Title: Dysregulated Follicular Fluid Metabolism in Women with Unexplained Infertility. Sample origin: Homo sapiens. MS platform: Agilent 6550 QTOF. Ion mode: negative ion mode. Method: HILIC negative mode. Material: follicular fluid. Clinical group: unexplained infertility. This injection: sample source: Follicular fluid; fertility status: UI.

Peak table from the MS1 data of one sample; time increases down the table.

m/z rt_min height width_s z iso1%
690.999 0.35 7.6e2 10 - -
755.012 0.38 8.8e2 16 - -
944.031 0.38 7.2e2 42 - -
932.029 0.38 6.1e2 18 - -
969.017 0.40 9.1e2 21 - -
791.008 0.40 8.9e2 10 - -
899.035 0.40 8.8e2 13 - -
180.986 0.40 7.1e2 12 - -
422.996 0.40 6.5e2 20 - -
812.022 0.40 6.4e2 13 - -
824.015 0.41 5.7e2 19 - -
867.021 0.43 8.8e2 32 - -
387.096 0.43 7.3e2 11 - -
845.019 0.52 9.8e2 36 - -
717.006 0.52 9.3e2 20 - -
125.897 0.52 8.8e2 35 - -
277.047 0.52 8.4e2 15 - -
228.988 0.52 8.3e2 19 - -
737.009 0.52 8.2e2 23 - -
443.167 0.52 7.9e2 19 - -
633.002 0.52 7.8e2 18 - -
646.236 0.52 7.7e2 20 - -
968.029 0.52 7.7e2 10 - -
542.998 0.52 7.2e2 32 - -
567.001 0.52 6.9e2 19 - -
338.987 0.52 6.5e2 17 - -
447.001 0.52 6.5e2 11 - -
852.020 0.52 6.4e2 12 - -
251.032 0.53 1.4e3 30 - -
160.839 0.53 9.2e2 41 - -
525.001 0.53 9.1e2 28 - -
428.121 0.53 8.7e2 33 - -
781.022 0.53 8.6e2 14 - -
649.013 0.53 8.0e2 14 - -
791.018 0.53 7.9e2 12 - -
528.999 0.53 7.3e2 26 - -
914.029 0.53 7.2e2 24 - -
882.027 0.53 7.1e2 22 - -
928.030 0.53 6.8e2 12 - -
555.003 0.53 6.4e2 20 - -
501.170 0.53 6.4e2 14 - -
391.108 0.53 6.2e2 19 - -
929.025 0.55 1.1e3 33 - -
693.011 0.55 9.6e2 33 - -
511.003 0.55 7.6e2 28 - -
613.016 0.55 7.5e2 15 - -
502.994 0.55 7.1e2 11 - -
818.022 0.55 6.2e2 11 - -
330.081 0.57 8.7e2 20 - -
751.017 0.57 8.7e2 17 - -
601.005 0.57 7.5e2 10 - -
282.036 0.57 6.9e2 5 - -
834.023 0.57 6.8e2 24 - -
934.030 0.57 6.7e2 30 - -
856.029 0.57 6.4e2 15 - -
974.031 0.57 6.4e2 22 - -
894.030 0.57 5.8e2 21 - -
793.020 0.58 1.1e3 10 - -
671.011 0.58 8.7e2 24 - -
761.015 0.58 8.7e2 43 - -
715.007 0.58 7.7e2 10 - -
289.062 0.58 7.6e2 10 - -
527.004 0.58 7.3e2 11 - -
457.312 0.58 7.3e2 10 - -
578.999 0.58 7.0e2 23 - -
327.008 0.60 1.1e3 36 - -
181.010 0.60 1.0e3 22 - -
999.039 0.60 8.8e2 12 - -
829.024 0.60 8.6e2 24 - -
735.021 0.60 8.5e2 11 - -
759.006 0.60 8.1e2 13 - -
419.118 0.60 6.0e2 11 - -
286.767 0.62 9.2e2 28 - -
857.011 0.62 9.1e2 22 - -
383.346 0.62 8.1e2 12 - -
651.014 0.62 8.0e2 26 - -
462.998 0.62 6.7e2 23 - -
853.016 0.69 1.0e3 33 - -
383.172 0.69 8.7e2 14 - -
671.020 0.69 8.0e2 12 - -
942.026 0.69 6.6e2 30 - -
430.988 0.69 5.5e2 14 - -
171.011 0.71 1.2e3 26 - -
111.007 0.71 1.0e3 39 - -
361.096 0.71 9.6e2 29 - -
253.017 0.71 8.9e2 20 - -
841.009 0.71 8.1e2 23 - -
502.201 0.71 8.0e2 23 - -
800.016 0.71 7.6e2 7 - -
431.159 0.71 7.2e2 19 - -
309.048 0.71 6.7e2 17 - -
952.033 0.71 6.6e2 15 - -
704.015 0.71 6.3e2 8 - -
215.018 0.73 1.6e3 29 - -
887.020 0.73 9.4e2 26 - -
154.944 0.73 9.2e2 21 - -
307.044 0.73 9.0e2 7 - -
309.112 0.73 7.9e2 16 - -
136.989 0.73 6.6e2 17 - -
204.985 0.73 6.3e2 13 - -
767.006 0.74 8.7e2 13 - -
961.022 0.74 8.2e2 22 - -
163.000 0.74 7.9e2 27 - -
146.022 0.74 7.5e2 20 - -
442.099 0.74 7.4e2 34 - -
960.028 0.74 7.2e2 24 - -
398.156 0.74 7.0e2 12 - -
814.016 0.74 7.0e2 12 - -
370.122 0.74 6.9e2 12 - -
946.036 0.74 6.8e2 18 - -
146.985 0.74 6.6e2 21 - -
373.091 0.78 9.5e2 13 - -
137.024 0.78 8.7e2 27 - -
325.100 0.78 8.5e2 11 - -
573.003 0.78 7.4e2 26 - -
782.027 0.78 6.9e2 12 - -
354.140 0.78 6.8e2 11 - -
780.014 0.78 6.7e2 18 - -
485.173 0.80 1.0e3 10 - -
755.014 0.80 7.7e2 18 - -
663.003 0.80 7.7e2 21 - -
719.004 0.80 7.6e2 20 - -
330.080 0.80 7.3e2 12 - -
355.191 0.80 7.2e2 15 - -
930.027 0.80 6.5e2 12 - -
908.029 0.80 6.3e2 10 - -
470.992 0.80 6.3e2 20 - -
972.027 0.80 6.1e2 21 - -
768.024 0.80 5.9e2 12 - -
383.178 0.81 8.5e2 11 - -
461.159 0.81 8.0e2 25 - -
146.864 0.81 7.7e2 8 - -
775.006 0.89 9.6e2 23 - -
282.036 0.89 8.8e2 8 - -
457.180 0.91 9.8e2 45 - -
124.988 0.91 9.5e2 20 - -
126.027 0.91 9.1e2 13 - -
980.035 0.91 8.0e2 24 - -
558.998 0.91 7.8e2 33 - -
338.986 0.91 7.6e2 10 - -
329.228 0.91 7.5e2 13 - -
182.988 0.91 6.3e2 13 - -
372.036 0.93 7.3e2 13 - -
932.028 0.93 6.9e2 10 - -
590.992 0.93 6.5e2 15 - -
827.010 0.94 9.6e2 19 - -
549.001 0.94 8.7e2 12 - -
452.994 0.94 6.7e2 17 - -
577.002 0.94 6.6e2 40 - -
771.010 0.98 1.1e3 16 - -
835.017 0.98 9.8e2 16 - -
383.346 0.98 8.9e2 7 - -
605.001 0.98 8.4e2 40 - -
817.020 1.01 1.1e3 40 - -
589.005 1.01 8.7e2 52 - -
653.011 1.01 8.1e2 42 - -
629.005 1.01 7.7e2 16 - -
567.001 1.01 7.5e2 17 - -
811.026 1.16 1.2e3 25 - -
779.010 1.16 1.2e3 57 - -
649.013 1.16 1.2e3 41 - -
350.987 1.16 9.7e2 31 - -
961.035 1.23 1.2e3 21 - -
813.012 1.23 1.1e3 59 - -
973.036 1.28 1.5e3 35 - -
825.017 1.28 1.3e3 57 - -
677.013 1.28 1.1e3 43 - -
651.007 1.28 9.5e2 41 - -
242.984 1.35 1.5e3 62 - -
877.022 1.35 1.4e3 65 - -
693.013 1.35 1.4e3 101 - -
641.009 1.35 1.4e3 49 - -
729.015 1.35 1.3e3 70 - -
737.015 1.35 1.3e3 113 - -
719.014 1.35 1.3e3 70 - -
665.012 1.35 1.2e3 56 - -
625.012 1.35 1.0e3 31 - -
655.012 1.35 9.7e2 34 - -
656.941 1.42 1.5e3 17 - -
383.347 1.42 1.4e3 18 - -
873.022 1.42 1.4e3 88 - -
917.031 1.42 1.3e3 55 - -
695.009 1.42 1.3e3 45 - -
791.020 1.42 1.3e3 54 - -
633.008 1.42 1.1e3 54 - -
637.010 1.42 1.1e3 74 - -
659.012 1.42 1.1e3 63 - -
921.558 1.50 1.3e3 33 - -
291.097 1.50 1.2e3 25 - -
755.017 1.50 1.1e3 38 - -
803.615 1.57 1.5e3 29 - -
909.587 1.57 1.4e3 29 - -
838.628 1.57 1.3e3 24 - -
808.605 1.57 1.2e3 21 - -
389.112 1.65 1.0e3 17 - -
773.554 1.71 1.5e3 33 - -
116.926 1.71 1.4e3 39 - -
648.905 1.71 1.2e3 50 - -
743.597 1.78 1.6e3 33 - -
532.918 1.78 1.5e3 51 - -
385.132 1.78 1.3e3 20 - -
806.549 1.84 1.6e3 36 - -
716.514 1.84 1.5e3 54 2 102
705.003 1.90 1.2e3 35 - -
681.008 1.90 1.1e3 106 - -
719.522 1.90 1.1e3 32 - -
910.612 1.90 1.1e3 32 - -
781.557 1.90 1.0e3 59 - -
561.004 1.90 9.7e2 36 - -
743.016 1.98 1.6e3 123 - -
729.016 1.98 1.6e3 68 - -
661.006 1.98 1.5e3 116 - -
671.015 1.98 1.5e3 74 - -
779.016 1.98 1.5e3 136 - -
677.007 1.98 1.5e3 79 - -
715.014 1.98 1.5e3 72 - -
683.013 1.98 1.5e3 82 - -
619.004 1.98 1.4e3 94 - -
751.014 1.98 1.4e3 169 - -
653.012 1.98 1.4e3 88 - -
687.015 1.98 1.4e3 75 - -
669.009 1.98 1.4e3 99 - -
938.026 1.98 1.4e3 52 - -
617.008 1.98 1.4e3 27 - -
627.008 1.98 1.4e3 104 - -
707.015 1.98 1.4e3 92 - -
691.008 1.98 1.4e3 131 - -
623.004 1.98 1.3e3 83 - -
609.009 1.98 1.3e3 32 - -
679.010 1.98 1.3e3 118 - -
635.011 1.98 1.3e3 28 - -
663.012 1.98 1.3e3 111 - -
675.011 2.04 1.2e3 146 - -
310.170 2.21 1.4e3 42 - -
810.553 2.21 1.1e3 23 - -
777.533 2.30 1.5e3 37 - -
860.502 2.30 1.5e3 26 - -
894.478 2.30 1.1e3 21 - -
882.514 2.30 1.1e3 25 - -
936.454 2.30 9.4e2 21 - -
910.439 2.37 1.4e3 53 - -
908.438 2.37 1.2e3 30 - -
602.294 2.47 1.2e3 58 - -
466.300 2.47 1.2e3 20 - -
594.473 2.56 1.2e3 96 - -
371.099 2.56 1.1e3 56 - -
909.026 2.56 1.0e3 44 - -
321.208 2.56 1.0e3 61 - -
659.008 2.56 8.6e2 58 - -
443.277 2.63 1.3e3 32 - -
862.639 2.63 1.3e3 20 - -
529.417 2.63 1.1e3 40 - -
591.454 2.63 1.1e3 83 - -
266.983 2.63 9.8e2 63 - -
561.477 2.63 9.5e2 26 - -
687.004 2.63 8.5e2 29 - -
299.253 2.72 1.6e3 30 - -
574.449 2.72 1.3e3 73 - -
501.387 2.72 1.2e3 48 - -
271.223 2.72 1.1e3 25 - -
614.259 2.72 1.0e3 48 - -
693.007 2.72 1.0e3 89 - -
588.320 2.72 8.9e2 35 - -
585.349 2.72 8.9e2 66 - -
578.478 2.72 8.6e2 24 - -
753.528 2.72 8.3e2 40 - -
604.226 2.80 1.1e3 61 - -
837.022 2.80 1.1e3 66 - -
755.000 2.80 8.1e2 33 - -
663.007 2.80 8.0e2 38 - -
564.322 2.88 1.2e3 63 - -
618.280 2.88 1.1e3 73 - -
763.023 2.88 1.1e3 44 - -
478.286 2.88 9.9e2 56 - -
116.993 2.88 8.8e2 64 - -
859.027 2.97 1.2e3 46 - -
473.357 2.97 8.6e2 59 - -
748.543 2.97 8.0e2 23 - -
705.010 2.97 7.5e2 43 - -
517.382 2.97 7.4e2 58 - -
968.030 2.97 6.9e2 40 - -
823.004 3.04 1.1e3 28 - -
118.027 3.04 8.4e2 58 - -
542.328 3.09 1.2e3 54 - -
357.084 3.18 1.3e3 101 - -
691.455 3.18 1.1e3 14 - -
706.164 3.18 8.4e2 34 - -
397.158 3.23 1.4e3 49 - -
371.108 3.23 1.2e3 26 - -
842.029 3.23 8.0e2 27 - -
648.207 3.27 1.5e3 65 - -
355.105 3.27 1.4e3 33 - -
193.050 3.27 1.1e3 85 - -
683.013 3.27 1.1e3 58 - -
279.033 3.27 1.0e3 15 - -
767.020 3.27 9.8e2 28 - -
403.187 3.27 9.3e2 45 - -
137.032 3.27 8.9e2 27 - -
629.007 3.27 8.2e2 28 - -
637.006 3.35 9.2e2 28 - -
613.000 3.35 7.8e2 24 - -
441.247 3.35 7.8e2 46 - -
290.058 3.35 6.9e2 20 - -
418.117 3.40 1.5e3 172 - -
487.158 3.40 1.4e3 108 - -
171.016 3.40 1.0e3 35 - -
881.015 3.40 1.0e3 12 1 69
394.275 3.40 9.9e2 43 - -
343.104 3.40 9.0e2 52 - -
661.005 3.43 9.1e2 46 - -
633.005 3.43 8.8e2 18 - -
768.535 3.43 8.4e2 15 - -
321.071 3.43 8.4e2 36 - -
942.023 3.43 8.1e2 42 - -
818.018 3.43 7.5e2 24 - -
635.012 3.43 7.0e2 14 - -
421.148 3.49 1.4e3 57 - -
168.832 3.49 1.4e3 107 - -
745.009 3.49 1.0e3 60 - -
291.043 3.49 8.4e2 30 - -
902.029 3.49 7.9e2 18 - -
900.023 3.49 7.4e2 48 - -
575.005 3.49 7.4e2 34 - -
381.225 3.54 1.2e3 138 - -
471.161 3.54 1.1e3 99 - -
530.999 3.54 8.4e2 34 - -
924.028 3.54 7.6e2 43 - -
936.020 3.54 7.0e2 17 - -
414.139 3.55 1.5e3 102 - -
791.021 3.55 9.8e2 18 - -
701.003 3.55 9.0e2 70 - -
171.827 3.55 8.8e2 33 - -
310.171 3.55 8.6e2 37 - -
268.796 3.55 8.2e2 43 - -
115.917 3.55 7.5e2 27 - -
946.029 3.55 6.4e2 12 - -
136.859 3.59 1.4e3 86 - -
316.056 3.59 1.1e3 112 - -
499.302 3.59 1.1e3 87 - -
655.001 3.59 9.1e2 22 - -
838.935 3.59 8.8e2 33 - -
607.003 3.59 8.3e2 23 - -
371.100 3.60 1.3e3 49 - -
124.988 3.60 1.2e3 49 - -
839.015 3.60 1.1e3 25 - -
739.010 3.60 1.1e3 21 - -
685.008 3.60 9.6e2 23 - -
623.005 3.60 8.9e2 34 - -
653.015 3.60 8.6e2 22 - -
852.020 3.60 7.9e2 42 - -
934.030 3.60 7.1e2 15 - -
326.023 3.65 1.1e3 80 - -
205.031 3.65 8.6e2 13 - -
681.000 3.65 8.4e2 17 - -
128.995 3.65 8.1e2 27 - -
609.006 3.65 7.9e2 28 - -
559.002 3.65 7.8e2 13 - -
641.010 3.65 7.7e2 34 - -
329.088 3.69 1.5e3 119 - -
219.841 3.69 1.3e3 80 - -
669.449 3.69 1.2e3 55 - -
348.083 3.69 9.5e2 38 - -
645.010 3.69 8.5e2 34 - -
593.004 3.69 8.4e2 29 - -
402.126 3.69 8.3e2 14 - -
457.180 3.69 7.9e2 12 - -
986.031 3.69 7.8e2 10 - -
421.219 3.69 7.4e2 21 - -
180.986 3.69 6.9e2 11 - -
136.888 3.71 1.1e3 100 - -
331.095 3.71 1.1e3 77 - -
675.003 3.71 9.4e2 22 - -
283.105 3.71 9.0e2 18 - -
398.203 3.71 8.0e2 11 - -
389.110 3.73 1.3e3 81 - -
545.001 3.73 7.4e2 23 - -
792.023 3.73 7.1e2 18 - -
174.825 3.73 6.9e2 14 - -
167.833 3.74 1.2e3 74 - -
602.520 3.74 1.2e3 54 - -
399.213 3.74 1.1e3 36 - -
202.050 3.74 1.1e3 81 - -
767.008 3.74 9.2e2 15 - -
761.013 3.74 8.9e2 38 - -
146.863 3.74 8.6e2 24 - -
443.092 3.74 7.4e2 11 - -
172.827 3.78 1.5e3 96 - -
125.896 3.78 1.2e3 91 - -
137.027 3.78 1.2e3 27 - -
627.550 3.79 1.2e3 114 - -
215.017 3.79 1.0e3 17 - -
431.222 3.79 8.6e2 33 - -
123.899 3.85 1.6e3 125 - -
441.095 3.85 1.3e3 100 - -
193.051 3.85 9.2e2 21 - -
321.206 3.85 8.9e2 24 - -
635.006 3.85 8.3e2 20 - -
291.043 3.85 8.0e2 22 - -
820.030 3.85 7.4e2 22 - -
323.096 3.85 7.1e2 18 - -
